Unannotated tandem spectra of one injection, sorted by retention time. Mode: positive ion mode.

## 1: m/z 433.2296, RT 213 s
307.1689 100
107.0488 43
308.1711 40
349.1791 31
361.1794 28
189.1278 21
131.0498 20
379.1871 18
187.1102 18
213.1259 15
203.0715 10
350.1829 10
173.0969 9
174.1022 9
173.0563 9
305.1505 8
132.0540 8
147.0816 8

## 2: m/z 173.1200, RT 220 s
155.1073 100
109.1015 29
137.0969 26
95.0853 26
119.0856 19
156.1101 14
113.0596 13
127.1110 13
113.0960 8
93.0687 8
110.1031 8
132.0017 7
157.1091 6
127.0784 5
128.1177 5
117.0671 5
135.0769 5
154.0935 5

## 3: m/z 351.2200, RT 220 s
349.1977 100
349.1639 43
191.1474 34
277.1379 32
123.0838 29
170.9397 29
326.0138 29
228.1151 28
268.0914 28
330.1406 28
156.0965 27
165.0952 27
181.0590 27
288.0496 26
252.0936 24
254.1909 24
312.0868 24
111.0481 23

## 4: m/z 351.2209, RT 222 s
349.1990 100
349.1609 29
238.1442 18
174.0916 17
316.0684 17
121.0652 17
307.1892 17
91.0514 16
125.0971 15
213.0319 15
235.0586 15
254.0737 15
282.0715 15
315.1995 15
324.1249 15
95.0478 14
145.1022 14
331.0517 14

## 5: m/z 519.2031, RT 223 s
507.5043 100
480.4901 88
137.0598 85
331.1203 85
458.1638 85
517.1821 85
304.1685 81
207.1676 77
461.2585 77
199.0615 73
267.1644 73
269.1569 73
358.0038 73
376.2145 73
459.8036 73
517.0574 73
259.0927 65
498.2749 62

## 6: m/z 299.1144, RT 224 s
257.2474 100
103.0760 62
135.1116 53
151.0777 47
271.0760 47
211.0616 45
212.0753 43
119.0913 39
275.2512 36
279.1361 36
109.1040 34
145.1021 31
115.0729 30
176.9996 30
209.0404 30
111.1193 29
163.9858 29
189.1052 29

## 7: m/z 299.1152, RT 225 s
297.1488 100
257.2490 65
279.1380 57
211.0726 38
237.0890 37
280.1424 31
238.0927 29
275.2551 26
223.0764 23
261.1319 22
167.1066 21
251.1026 19
99.0815 17
225.0863 15
100.9615 14
164.1514 14
181.0611 14
210.0664 14

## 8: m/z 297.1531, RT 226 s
297.1496 100
255.0083 70
237.0898 67
279.1396 57
158.9765 52
257.2469 52
261.1223 35
275.2566 35
200.9864 33
295.1755 33
160.9750 32
280.1413 32
295.1535 32
251.1052 28
202.9848 27
257.0034 25
211.0739 23
176.0382 22

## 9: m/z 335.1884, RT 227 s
333.1722 100
149.0603 82
195.1761 62
118.0738 50
249.1478 50
129.0051 48
259.1342 48
173.1328 46
127.1063 44
144.0432 44
165.0748 44
242.0627 44
277.1455 44
297.0635 44
178.0566 42
265.0888 42
294.0556 42
319.2255 42

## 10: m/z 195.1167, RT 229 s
105.0344 100
195.1136 41
123.0458 17
106.0374 16
119.0856 5
135.1184 4
178.0903 4
133.0988 4
151.1119 3
102.0291 3
80.1064 3
94.0599 3
153.0636 3
185.0940 3
108.0372 3
136.1235 3
143.0712 3
175.1432 3

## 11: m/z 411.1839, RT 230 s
217.0835 100
218.0859 20
409.2633 15
185.1167 8
375.2548 7
192.0720 7
160.9979 7
261.1253 7
239.0930 6
237.1020 6
237.1602 6
261.0996 6
191.1061 5
162.1123 5
183.0628 5
223.0812 5
232.0898 5
270.0349 5

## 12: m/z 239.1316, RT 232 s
163.0755 100
105.0335 52
164.0785 23
239.1298 8
179.1033 7
127.0815 5
111.1151 5
135.1185 5
136.1210 5
165.0849 4
174.0888 4
123.1124 4
176.9863 4
227.9528 4
111.0753 4
121.1001 4
163.1086 4
166.1031 4

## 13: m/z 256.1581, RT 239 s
163.0755 100
105.0337 25
164.0772 12
239.1337 5
95.9259 3
209.1553 3
187.0628 2
225.1131 2
188.0676 2
237.1846 2
115.0729 2
106.0385 2

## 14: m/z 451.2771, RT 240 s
449.2550 100
414.2147 60
433.2101 60
434.2059 56
393.2173 49
415.2301 48
301.1592 44
335.1870 44
283.0839 41
413.2189 41
341.2281 37
394.2346 35
264.1895 33
113.0621 32
119.0848 30
123.0419 30
281.1737 30
371.1720 30

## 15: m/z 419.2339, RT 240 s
245.1392 100
401.2143 89
231.1214 79
227.1266 63
213.1122 35
246.1359 21
402.2197 17
403.2161 15
383.2042 14
125.0966 13
157.0844 12
107.0866 12
228.1331 12
286.1360 11
419.2376 11
215.1283 10
94.0753 9
148.0627 8

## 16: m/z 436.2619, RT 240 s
433.2078 100
434.2111 73
231.1233 28
155.0694 23
401.2213 13
245.1408 13
389.1772 13
217.1074 10
111.0437 9
391.1848 8
390.1795 8
199.0923 7
113.0600 7
383.2027 7
213.1062 6
227.1308 6
127.0743 6
137.0605 5

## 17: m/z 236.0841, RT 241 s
236.0809 100
163.0756 49
105.0338 12
155.0700 10
163.0280 6
141.0203 5
219.1460 5
214.0808 4
229.0889 4
100.9915 4
111.0419 4
117.0908 4
181.0348 3
150.1286 3
127.0793 3
215.0853 3
112.0506 2
142.0233 2

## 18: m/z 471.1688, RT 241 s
471.1635 100
238.1593 5
436.2538 5
399.2664 4
125.1080 4
173.1118 4
437.3158 4
192.0748 4
261.1093 4
119.0869 4
143.1021 4
262.1093 4
456.2378 4
184.1053 3
222.1312 3
229.0768 3
452.2632 3
454.2304 3

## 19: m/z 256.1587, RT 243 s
163.0753 100
105.0325 17
164.0788 13
117.0910 11
239.1265 9
106.0374 7
139.1145 4
91.0551 3
135.1163 3
166.0581 3
153.0956 3
215.0300 3
111.1172 3
240.1486 3
118.0889 2
145.0757 2
118.9959 2
165.0777 2

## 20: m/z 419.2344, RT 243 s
401.2166 100
227.1284 77
213.1121 61
231.1221 49
245.1399 49
402.2198 40
383.2072 36
125.0964 25
419.2396 25
261.1092 24
384.2191 22
387.2371 19
246.1415 17
228.1304 17
214.1151 15
157.0862 14
189.1146 14
232.1258 13

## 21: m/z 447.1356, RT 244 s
433.2048 100
429.1162 45
445.2469 28
227.1301 27
165.0562 20
211.0239 20
361.0814 20
205.0482 20
285.0376 19
323.2234 19
226.0525 18
255.0633 18
303.0605 18
399.0718 18
191.1089 17
273.0753 17
400.0694 17
332.0471 16

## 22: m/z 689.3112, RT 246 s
508.6111 100
442.1938 97
120.0893 90
125.0569 90
121.1036 87
125.0992 87
140.0741 87
281.1705 87
389.8166 87
481.2878 87
127.0771 83
207.0589 83
442.2482 83
133.0872 80
350.2035 80
500.7993 80
643.2631 80
228.1330 77

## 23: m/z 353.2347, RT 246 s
353.2311 100
351.2152 12
113.0558 7
236.1631 7
185.0723 7
314.1378 7
196.1104 7
200.0107 7
177.0975 6
258.1844 6
123.0838 6
203.0646 6
301.2145 6
114.0961 6
155.0674 6
251.1349 6
295.1722 6
340.0394 6

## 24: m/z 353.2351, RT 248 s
351.2120 100
155.0822 81
217.1167 81
325.2174 81
123.0463 77
183.1059 77
235.0524 74
277.2141 74
323.0733 74
323.0983 71
338.2308 71
136.0817 68
141.1184 68
150.9775 68
249.1571 65
263.1759 65
282.0513 65
133.0650 61

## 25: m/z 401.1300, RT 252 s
343.0844 100
327.0517 96
229.1433 82
313.0334 72
311.0922 64
148.0556 56
328.0525 54
228.1362 52
362.2635 52
127.1108 50
203.0741 50
181.0858 48
311.0587 48
386.1006 48
177.0976 46
183.1033 46
239.0901 46
245.0980 46

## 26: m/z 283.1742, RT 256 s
107.0494 100
189.1272 16
108.0516 11
133.0643 8
147.0781 6
190.1288 3
175.1133 3
265.1537 2
173.0946 2
119.0957 2
106.9201 2
125.1005 2
171.1348 2

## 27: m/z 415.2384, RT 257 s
415.2324 100
171.0986 21
227.1287 18
125.0975 10
189.1135 9
397.2224 8
191.1218 5
381.2262 4
413.3278 4
135.0769 4
403.7279 3
107.0832 3
280.1477 3
292.0719 3
413.2954 3
193.1259 3
261.2215 3
183.0654 3

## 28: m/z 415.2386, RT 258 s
415.2342 100
227.1285 21
171.1014 18
189.1114 10
125.0955 10
397.2220 8
245.1354 8
105.0371 7
197.0860 7
362.1572 6
277.1345 6
361.2399 6
163.0756 6
149.0683 6
279.1604 6
157.0816 5
235.0888 5
235.1681 5

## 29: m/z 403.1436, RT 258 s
403.1387 100
165.0510 15
227.1244 12
215.1253 12
327.0891 12
343.0435 11
284.0794 11
374.0909 9
159.0813 9
262.1028 9
388.1030 9
401.1675 9
216.1392 9
285.0776 9
175.1003 8
268.0750 8
217.1341 8
286.0856 8

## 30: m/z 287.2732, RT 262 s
226.2168 100
287.2701 80
227.2198 24
270.2429 22
155.1040 15
247.1301 12
285.2792 12
143.1047 8
141.0548 8
183.0792 7
131.0137 7
93.0735 7
189.1245 7
135.1164 6
187.1719 6
271.1800 6
129.0730 6
137.0949 6

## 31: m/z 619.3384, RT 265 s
619.3306 100
457.2816 16
203.0500 13
365.1081 12
255.2356 11
177.1163 9
459.2657 7
190.1248 6
491.1429 5
232.1277 5
409.2479 5
124.0828 5
159.1216 5
105.0718 5
143.0368 5
201.1117 5
257.0453 5
331.1747 5

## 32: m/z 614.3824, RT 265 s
255.2329 100
163.0617 39
273.2431 29
256.2365 21
102.0689 21
139.1111 14
237.2238 12
435.2835 12
177.1140 10
299.1926 10
611.3428 10
199.1266 9
274.2435 9
325.1180 8
127.0399 8
293.1469 8
164.0661 7
588.2254 7

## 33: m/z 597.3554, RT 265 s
255.2335 100
256.2341 21
273.2362 14
237.2253 14
163.0587 12
595.3411 11
238.2250 9
595.2758 9
143.1082 8
597.3624 8
325.1187 8
111.0760 7
145.0503 7
149.1353 7
294.2303 7
185.0264 7
135.1178 7
319.0941 7

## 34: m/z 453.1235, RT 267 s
438.0915 100
451.2563 91
451.2346 85
450.2531 64
279.1107 62
376.2223 60
273.1279 57
185.1195 53
261.1093 53
206.1302 51
281.1648 51
111.0816 49
311.1182 49
249.1508 47
303.0565 47
399.2149 47
411.1645 47
123.0783 45

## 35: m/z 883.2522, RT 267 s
453.1160 100
423.0702 37
424.0703 21
454.1191 20
405.0556 9
451.2642 8
299.1684 6
425.0681 6
767.2890 6
401.0887 5
455.1289 5
630.3295 5
96.0545 5
209.1008 5
211.1181 5
282.1047 5
343.2107 5
348.1491 5

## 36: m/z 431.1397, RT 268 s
431.1335 100
341.0674 12
429.2483 8
371.0379 8
343.0428 7
401.0908 7
287.0571 7
358.0660 6
207.0638 6
385.0480 6
339.0483 5
377.2650 5
288.0584 5
386.0734 5
357.0537 4
395.2771 4
416.1159 4
417.1089 4

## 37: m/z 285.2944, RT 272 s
240.2337 100
241.2344 30
261.2443 23
106.0850 22
265.0873 21
138.0929 18
151.1144 18
283.0706 18
93.0734 17
103.0760 17
113.0939 17
136.0446 17
139.1138 17
248.0568 17
105.0677 17
169.1354 17
202.1845 17
262.0965 17

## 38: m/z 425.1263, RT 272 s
425.1216 100
423.1058 24
410.0986 15
422.2178 12
241.2395 10
191.1172 10
408.0742 10
340.2191 9
283.1543 8
99.0470 8
189.1325 8
309.0352 8
177.0578 8
251.1161 8
141.0547 7
278.1328 7
275.1392 7
369.1640 7

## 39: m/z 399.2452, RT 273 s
272.0656 100
269.0428 83
227.1250 79
171.1053 61
328.0536 61
225.0536 56
285.0732 50
355.0479 50
137.0575 43
211.1364 43
256.0748 43
239.2530 41
369.0723 41
239.1423 40
298.0461 39
300.1631 39
392.6914 39
219.0986 36

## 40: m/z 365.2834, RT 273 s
365.2789 100
307.2725 22
262.2127 20
240.2312 6
126.0559 6
263.2148 5
308.2693 5
157.1205 5
363.2476 5
241.2344 5
321.2966 4
224.1002 4
330.1118 4
127.0727 4
157.0718 4
133.0949 3
273.1510 3
335.2210 3

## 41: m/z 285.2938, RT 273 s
240.2315 100
285.2909 83
241.2329 46
151.0533 23
254.1750 23
271.1273 21
209.1411 20
190.0770 19
201.1455 19
238.2607 19
109.0999 18
171.0984 18
125.0636 18
211.0632 17
258.2772 17
99.0806 16
283.2513 16
225.1789 15

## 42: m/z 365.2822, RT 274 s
363.2223 100
263.1468 49
307.2702 49
262.2112 47
97.1036 45
255.1299 45
109.1020 44
156.0738 44
289.1235 44
318.2535 44
264.2347 42
304.1857 42
320.9041 42
141.0877 40
186.1069 40
211.0545 40
221.1515 40
308.2721 40

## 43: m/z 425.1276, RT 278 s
410.0955 100
395.0724 92
411.1049 59
396.0747 30
199.1120 21
219.0720 21
219.1544 20
231.0491 20
307.1786 20
147.1183 19
340.6739 19
406.1406 19
130.0822 18
139.1509 18
165.0824 18
229.1491 18
309.2099 18
346.1487 18

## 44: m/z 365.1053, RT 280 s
363.2493 100
363.1802 94
363.2126 94
258.1174 85
179.1113 79
206.0902 79
137.0575 76
195.1233 73
327.0988 73
343.1112 73
306.1307 70
115.0516 67
144.0956 67
256.1631 67
278.1483 67
96.0564 64
109.0646 64
193.1952 64

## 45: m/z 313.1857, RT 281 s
280.2646 100
149.0575 66
250.2510 18
311.2179 18
295.1876 16
298.2733 14
249.1831 14
295.2259 14
264.0312 14
183.1004 11
311.1427 11
167.1040 11
214.2293 11
277.9759 11
107.0866 10
276.0797 10
111.0879 10
123.0794 10

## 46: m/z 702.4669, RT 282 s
316.2840 100
317.2882 44
280.2619 25
298.2754 23
281.2670 16
250.2530 13
288.2876 10
262.2482 7
278.2411 7
365.1311 6
383.1644 6
283.1542 5
318.2706 5
131.1000 5
393.8189 5
107.0455 5
241.1479 5
489.6942 5

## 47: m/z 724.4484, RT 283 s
409.1594 100
410.1602 38
335.2101 13
303.1430 10
411.1717 10
221.1368 10
341.2063 9
309.1750 9
399.1831 9
498.0269 9
580.2529 9
724.4583 9
192.9852 9
529.3950 9
106.0871 8
253.0099 8
341.1548 8
411.2451 8

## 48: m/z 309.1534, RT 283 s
235.0748 100
137.0586 71
255.1018 69
145.0669 46
147.0456 46
161.0594 45
162.0668 44
267.1027 42
293.1774 42
173.0961 40
165.0690 39
185.0964 38
107.0493 35
307.1856 32
191.1030 31
259.1053 31
159.0789 31
147.0805 30

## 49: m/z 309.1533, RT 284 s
161.0567 100
267.0993 92
137.0592 77
147.0812 76
107.0498 74
178.0776 60
153.1274 52
133.0663 50
147.0457 50
277.1188 50
289.1790 50
307.1890 49
162.0668 44
128.0662 41
163.0717 41
179.0819 41
235.0768 40
209.1322 39

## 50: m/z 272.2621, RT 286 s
254.2468 100
272.2595 51
255.2511 21
225.2346 11
237.1868 10
224.2390 10
135.1177 7
162.1401 7
219.2132 7
109.1022 6
167.0680 6
208.1731 6
191.1721 6
155.1069 6
201.1623 6
207.2133 6
213.1855 6
216.0018 6

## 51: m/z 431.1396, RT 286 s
431.1345 100
341.0638 14
287.0584 13
401.0860 12
329.0689 10
358.0653 8
386.0638 8
357.0607 8
343.0433 8
288.0596 7
416.1088 7
353.0360 6
343.0757 6
371.0374 6
413.2500 6
325.0341 5
270.0489 5
271.0224 5

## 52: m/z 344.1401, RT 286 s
155.0710 100
163.0746 62
251.0798 47
291.0781 46
105.0330 26
163.0281 26
151.0239 20
181.0657 20
273.0681 20
338.2232 19
177.0471 17
193.0182 17
227.1341 17
252.0845 17
291.1926 17
245.1064 16
255.0531 16
260.9036 16

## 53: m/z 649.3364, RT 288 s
155.0667 100
127.0754 60
111.0427 59
173.0806 43
113.0592 37
174.0931 36
146.0928 33
99.0489 32
217.1069 32
259.0252 31
278.9911 31
471.1486 31
519.7007 31
237.1632 29
371.1873 29
390.2052 29
433.2068 29
437.2119 29

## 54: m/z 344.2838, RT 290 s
344.2793 100
163.0760 17
105.0335 16
285.2028 11
307.1925 7
205.0612 6
286.0119 6
185.1211 6
203.0873 6
156.9921 5
235.2140 5
286.1968 5
330.2311 5
153.0858 5
183.1739 5
240.2372 5
241.2376 5
256.1218 5

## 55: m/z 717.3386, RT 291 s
717.3295 100
556.6530 12
173.1328 10
391.1942 9
509.9617 9
570.9850 8
235.1530 8
296.1636 8
183.1032 8
441.2955 8
507.2669 8
684.3755 8
698.4168 8
129.0728 7
137.0971 7
237.1511 7
515.2822 7
529.2990 7

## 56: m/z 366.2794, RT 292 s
366.2749 100
110.0728 70
156.0764 33
348.2567 23
111.0732 22
187.1145 17
113.0769 17
208.2144 16
237.1571 16
110.0426 15
133.0627 15
355.1692 15
127.0782 15
158.0774 15
167.1040 15
326.0209 15
207.1389 14
241.1478 14

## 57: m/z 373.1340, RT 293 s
271.0580 100
343.0827 81
299.0548 59
118.0535 55
183.0270 55
211.0214 49
358.0997 49
355.2338 38
355.1154 35
283.0548 31
214.0602 29
356.2215 29
281.2124 28
359.2046 28
137.0528 26
229.0541 26
169.0086 25
196.1298 25

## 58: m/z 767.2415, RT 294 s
395.1089 100
396.1115 23
365.0638 19
397.1127 8
366.0660 6
395.2305 5
367.0716 4
380.0848 4
393.2242 3
397.8891 3
425.1246 3
504.1014 3
334.1661 3
397.2104 3
764.2243 3
290.1690 3
311.1567 3
441.2118 3

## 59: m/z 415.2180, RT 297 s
119.0846 100
415.2125 31
91.0528 25
135.0796 16
120.0884 12
133.0649 10
129.0501 10
173.1117 9
369.1278 7
173.1353 6
201.1171 6
113.0578 6
351.1152 6
285.1329 6
387.1277 6
145.0996 5
291.1555 5
341.2000 5

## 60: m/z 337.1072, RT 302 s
337.1029 100
335.2222 22
166.1033 11
331.2094 11
123.0794 10
253.0701 10
277.2174 10
335.1878 10
140.9768 9
163.0300 9
243.1496 9
250.1467 9
254.0736 9
276.2308 9
247.9348 8
295.1860 8
195.0234 8
270.1396 8

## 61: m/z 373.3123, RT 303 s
254.2491 100
255.2518 38
256.2501 7
218.0228 6
272.1726 6
318.6680 6
115.0005 6
245.1564 6
313.2057 5
254.1370 5
173.0648 5
218.0727 5
292.1978 5
371.2503 5
240.2318 5
370.2971 5
120.0610 5
216.1715 5

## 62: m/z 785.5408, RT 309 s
371.3274 100
268.2636 91
372.3286 22
269.2664 18
211.2062 3
373.3309 3
437.1881 3

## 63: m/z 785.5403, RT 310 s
268.2641 100
371.3277 75
269.2673 33
372.3329 23
119.0859 5
373.3277 5
369.1680 5
437.1929 5
438.1982 5
578.1288 4
351.1577 4
96.0896 3
117.0327 3
186.1098 3
269.0690 3
349.1590 3
144.0903 3
193.1179 3

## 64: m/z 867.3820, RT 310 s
453.1667 100
454.1723 27
455.1678 19
437.1932 6
416.2193 4
451.2515 4
131.0500 3
136.0841 3
205.0129 3
147.1088 3
362.3354 3
657.3120 3
714.2155 3
851.4001 3
163.0834 3
457.2980 3
673.1566 3
739.7520 3

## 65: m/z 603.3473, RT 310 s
415.2314 100
416.2345 84
397.2226 83
227.1283 81
567.3149 61
585.3251 42
125.0958 31
153.0912 30
228.1288 25
586.3384 20
398.2265 17
119.0849 16
171.1031 16
568.3232 15
417.2446 13
97.1007 11
387.2500 11
549.3047 9

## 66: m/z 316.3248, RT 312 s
149.0611 100
279.2380 33
314.1732 31
184.2133 30
106.0853 27
149.1340 26
105.0351 25
175.1162 25
199.0055 25
245.2267 25
274.1804 25
281.1206 25
297.2159 25
154.9709 23
251.1224 23
293.1673 23
314.2401 23
150.0600 21

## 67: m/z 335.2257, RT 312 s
263.0823 100
149.0583 86
299.2199 86
113.0981 82
105.0351 75
125.0925 75
242.0966 75
269.0459 75
275.1622 75
275.1985 75
292.1230 75
319.2289 75
205.0383 71
272.0905 71
112.9902 68
153.0562 68
333.2014 57

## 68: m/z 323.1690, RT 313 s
323.1642 100
321.1098 55
321.2049 53
176.0825 31
133.0631 22
243.1031 19
105.0732 19
107.0481 17
227.1113 17
285.2765 16
147.0804 14
103.0559 14
185.0958 13
306.1968 13
131.0818 12
259.1692 12
230.1336 12
269.1155 12

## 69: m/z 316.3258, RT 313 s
316.3214 100
281.2130 33
149.0588 26
106.0496 13
105.0314 9
153.1276 7
150.0897 7
168.9829 7
279.2267 7
163.1062 6
278.1351 6
282.2140 6
222.1224 6
251.1822 6
280.2385 6
143.0023 6
256.7107 6
299.1237 6

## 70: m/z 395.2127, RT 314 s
177.0913 100
105.0335 35
178.0947 24
273.1648 21
201.1119 17
123.0458 15
324.1856 9
377.1943 8
295.0835 8
176.8251 8
137.0994 7
355.1880 7
161.0989 7
221.1220 7
249.0253 7
289.1540 7
163.0402 7
260.8749 7

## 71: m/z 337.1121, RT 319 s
335.2194 100
335.1827 27
297.1053 20
262.2543 17
163.1113 16
195.0567 16
257.9705 16
273.1707 16
105.0698 15
165.1617 14
329.1949 14
105.0331 14
183.0360 14
201.1596 14
227.0713 14
299.2201 14
95.0866 13
173.1328 13

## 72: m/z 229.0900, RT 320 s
151.0403 100
105.0342 80
145.9284 23
135.9450 22
95.0876 15
127.0458 15
152.0473 15
213.1800 15
165.9932 14
213.1510 13
208.9687 13
106.0360 12
117.9357 12
142.1264 12
168.0204 12
124.0430 12
128.9510 12
139.0502 12

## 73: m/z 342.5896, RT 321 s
149.0590 100
105.0340 45
163.0741 28
265.0142 18
267.0138 16
285.0265 15
340.1160 15
283.0289 14
150.0621 12
106.0369 11
220.9907 10
269.0094 10
227.1290 9
132.9725 8
266.0169 7
287.0157 7
150.9849 6
268.0140 6

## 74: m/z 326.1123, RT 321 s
326.1081 100
149.0599 58
105.0319 32
285.2761 17
267.2707 14
311.2164 14
295.0869 10
323.2377 10
189.0364 9
207.0532 9
208.0499 9
228.1271 9
307.2306 9
135.1163 8
174.0234 8
165.0263 8
271.2223 8
303.2974 8

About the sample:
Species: Homo sapiens
Instrument: maXis
Material: skin swab
Title: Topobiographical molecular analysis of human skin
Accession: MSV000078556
